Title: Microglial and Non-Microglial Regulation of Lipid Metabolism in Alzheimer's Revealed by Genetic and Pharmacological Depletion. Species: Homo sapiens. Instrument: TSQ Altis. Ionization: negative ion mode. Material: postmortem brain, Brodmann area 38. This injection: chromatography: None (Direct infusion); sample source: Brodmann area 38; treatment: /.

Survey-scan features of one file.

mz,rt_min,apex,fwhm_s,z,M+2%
945.9,0.03,6.1e4,6,-,-
752.1,0.05,8.6e4,6,-,-
910.7,0.07,8.6e4,7,-,-
999.4,0.07,5.1e4,6,-,-
620.3,0.08,8.3e4,13,-,-
769.3,0.08,7.5e4,4,-,-
983.5,0.08,6.8e4,6,1,-
874.6,0.08,6.8e4,26,-,-
637.0,0.08,6.3e4,4,-,-
982.0,0.08,6.0e4,7,-,-
608.4,0.08,5.8e4,18,-,-
866.2,0.09,8.2e4,7,-,-
805.7,0.09,7.2e4,9,-,-
910.3,0.09,6.6e4,9,-,-
722.9,0.11,9.4e4,8,-,-
803.6,0.11,7.8e4,21,-,-
972.9,0.11,6.9e4,11,-,-
798.2,0.11,6.6e4,14,-,-
672.1,0.11,6.5e4,4,-,-
945.6,0.11,6.4e4,10,-,-
636.2,0.11,6.3e4,8,-,-
651.6,0.11,6.2e4,6,-,-
960.5,0.11,5.4e4,6,-,-
701.2,0.12,9.8e4,12,-,-
822.4,0.12,8.3e4,6,-,-
847.9,0.12,8.0e4,6,-,-
741.1,0.12,7.3e4,12,-,-
630.0,0.12,7.3e4,8,-,-
912.9,0.12,7.2e4,11,1,-
929.9,0.12,6.6e4,3,-,-
901.6,0.12,6.2e4,14,-,-
976.3,0.12,4.6e4,10,-,-
715.4,0.13,1.0e5,20,-,-
712.4,0.13,7.9e4,18,-,-
869.2,0.13,7.5e4,8,-,-
713.3,0.13,7.4e4,8,-,-
855.3,0.13,7.3e4,14,-,-
630.6,0.13,6.7e4,10,-,-
807.2,0.13,5.8e4,5,-,-
611.4,0.13,5.6e4,10,-,-
